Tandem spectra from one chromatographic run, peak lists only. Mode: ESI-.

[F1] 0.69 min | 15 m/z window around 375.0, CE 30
HIGH, over 20%: 146.960 / 174.955 / 135.030
MID, 5 to 20%: 304.914 / 218.983 / 118.965 / 246.029 / 251.078 / 190.988 / 214.003

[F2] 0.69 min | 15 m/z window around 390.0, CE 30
HIGH, over 20%: 146.960 / 174.955
MID, 5 to 20%: 232.946 / 118.965 / 132.978 / 130.982 / 135.030 / 104.983 / 204.952 / 148.956

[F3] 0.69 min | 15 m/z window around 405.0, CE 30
HIGH, over 20%: 146.960 / 174.955 / 148.956 / 130.982 / 158.977
MID, 5 to 20%: 276.919 / 278.914 / 118.965 / 120.961 / 248.923

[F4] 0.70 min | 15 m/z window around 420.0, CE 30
HIGH, over 20%: 174.955 / 146.960
MID, 5 to 20%: 304.914 / 130.982 / 158.977 / 288.935
LOW, up to 5%: 418.893 / 118.965 / 326.901 / 175.959

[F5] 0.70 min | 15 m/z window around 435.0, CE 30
HIGH, over 20%: 146.960 / 174.955
MID, 5 to 20%: 304.914 / 118.965
LOW, up to 5%: 178.949 / 434.873 / 175.958 / 147.964

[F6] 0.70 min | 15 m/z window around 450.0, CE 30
HIGH, over 20%: 146.960 / 174.955
MID, 5 to 20%: 304.914 / 118.965 / 135.030
LOW, up to 5%: 175.959 / 218.983 / 150.953 / 248.925 / 147.963

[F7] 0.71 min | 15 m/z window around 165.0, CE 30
HIGH, over 20%: 130.982 / 102.987 / 132.980
MID, 5 to 20%: 104.985 / 131.983 / 126.880 / 103.988 / 136.931 / 118.965
LOW, up to 5%: 68.994

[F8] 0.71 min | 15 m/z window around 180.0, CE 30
HIGH, over 20%: 146.960 / 118.965 / 178.053
MID, 5 to 20%: 174.955 / 79.956
LOW, up to 5%: 150.953 / 134.987 / 147.964

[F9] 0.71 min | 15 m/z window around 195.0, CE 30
HIGH, over 20%: 102.947 / 160.976
MID, 5 to 20%: 87.924 / 146.938 / 90.932 / 91.930 / 150.914 / 90.922 / 163.998 / 118.965

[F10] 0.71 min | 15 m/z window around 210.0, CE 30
HIGH, over 20%: 162.982 / 118.992 / 180.965 / 206.971 / 75.002
MID, 5 to 20%: 144.008 / 146.960 / 118.965 / 181.967 / 182.963

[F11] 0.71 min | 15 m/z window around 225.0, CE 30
HIGH, over 20%: 130.982 / 158.977 / 102.987 / 196.942 / 194.903 / 202.056 / 166.908
MID, 5 to 20%: 131.983 / 103.039 / 132.980

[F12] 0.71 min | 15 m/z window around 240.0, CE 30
HIGH, over 20%: 146.960 / 174.955 / 118.965
MID, 5 to 20%: 160.976 / 116.070 / 214.003 / 218.034 / 130.982 / 103.039 / 178.053

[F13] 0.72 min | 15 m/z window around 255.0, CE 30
HIGH, over 20%: 135.030 / 251.078
MID, 5 to 20%: 161.046 / 136.034
LOW, up to 5%: 252.081 / 92.024

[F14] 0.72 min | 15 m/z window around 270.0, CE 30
HIGH, over 20%: 130.982 / 158.977 / 146.960 / 174.955 / 102.987
MID, 5 to 20%: 118.965 / 248.924 / 132.979 / 131.983 / 160.974

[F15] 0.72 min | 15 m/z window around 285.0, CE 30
HIGH, over 20%: 174.955 / 146.960 / 130.982 / 158.977
MID, 5 to 20%: 102.987 / 118.965 / 132.980 / 131.984 / 160.976 / 159.979

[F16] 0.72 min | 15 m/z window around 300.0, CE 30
HIGH, over 20%: 146.960 / 174.955
MID, 5 to 20%: 118.965
LOW, up to 5%: 175.959 / 147.963

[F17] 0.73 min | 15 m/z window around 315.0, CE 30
HIGH, over 20%: 146.960 / 174.955 / 135.030 / 118.965
MID, 5 to 20%: 251.078 / 150.953 / 178.948 / 102.947 / 160.975 / 146.937

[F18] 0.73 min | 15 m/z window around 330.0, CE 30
HIGH, over 20%: 146.960 / 174.955
MID, 5 to 20%: 118.965 / 190.988 / 106.927 / 108.922 / 150.953 / 279.895
LOW, up to 5%: 90.932 / 130.982

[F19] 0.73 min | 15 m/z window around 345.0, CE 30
HIGH, over 20%: 146.960 / 174.955 / 310.923 / 180.965 / 266.935 / 194.904 / 118.965 / 220.929
MID, 5 to 20%: 130.982 / 120.961

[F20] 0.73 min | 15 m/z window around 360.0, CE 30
HIGH, over 20%: 146.960 / 174.955 / 135.030 / 130.982 / 264.901 / 326.901 / 236.905
MID, 5 to 20%: 203.005 / 205.003 / 196.943

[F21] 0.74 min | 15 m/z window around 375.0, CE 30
HIGH, over 20%: 135.030 / 146.960 / 174.955 / 218.983 / 251.078 / 190.988
MID, 5 to 20%: 161.046 / 304.913 / 118.965 / 246.029

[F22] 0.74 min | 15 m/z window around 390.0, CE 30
HIGH, over 20%: 146.960 / 174.955 / 150.041 / 135.030 / 233.995
MID, 5 to 20%: 232.946 / 251.078 / 130.983 / 260.941 / 132.978

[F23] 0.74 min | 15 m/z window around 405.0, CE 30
HIGH, over 20%: 146.960 / 174.955 / 148.956 / 130.982 / 120.960 / 276.919 / 158.977
MID, 5 to 20%: 278.915 / 118.965 / 248.924

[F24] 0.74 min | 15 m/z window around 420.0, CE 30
HIGH, over 20%: 174.955 / 146.960
MID, 5 to 20%: 130.982 / 304.913 / 158.977 / 118.965 / 288.935
LOW, up to 5%: 164.926 / 326.901 / 131.984

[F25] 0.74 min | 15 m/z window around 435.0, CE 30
HIGH, over 20%: 146.960 / 174.955
MID, 5 to 20%: 304.914 / 118.965 / 434.871
LOW, up to 5%: 150.953 / 175.959 / 276.919 / 382.857 / 248.924

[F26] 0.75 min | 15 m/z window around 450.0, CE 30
HIGH, over 20%: 174.955 / 146.960
MID, 5 to 20%: 304.914 / 118.965
LOW, up to 5%: 135.030 / 218.984 / 175.959 / 147.964

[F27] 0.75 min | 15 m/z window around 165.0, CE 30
HIGH, over 20%: 130.982 / 102.987 / 132.980
MID, 5 to 20%: 104.985 / 131.983 / 126.880 / 136.931 / 103.988 / 118.965
LOW, up to 5%: 68.994

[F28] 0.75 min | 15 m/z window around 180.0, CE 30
HIGH, over 20%: 146.960 / 118.965
MID, 5 to 20%: 174.955 / 178.054
LOW, up to 5%: 150.953 / 147.963 / 134.987 / 90.970

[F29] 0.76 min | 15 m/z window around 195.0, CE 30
HIGH, over 20%: 102.947 / 160.976 / 87.924 / 146.938
MID, 5 to 20%: 90.932 / 150.915 / 91.930 / 61.987 / 153.913 / 57.974

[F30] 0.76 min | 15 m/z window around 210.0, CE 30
HIGH, over 20%: 162.982 / 118.992 / 180.965 / 206.972 / 75.002
MID, 5 to 20%: 144.008 / 182.963 / 181.966 / 134.959 / 146.960

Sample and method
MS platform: Thermo Q Exactive Orbitrap
Run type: standard
Method: negative ion mode, C18 reversed phase
Material: small molecule standard mixes
Sample: chromatography: Reversed phase; Thermo Hypersil GOLD aQ C18 (100 x 2.1mm,1.9um); sample source: standards (STD); pulldowngroup: standards
Dataset: The native small molecule interaction landscape of transcription factors and essential enzymes in E. coli
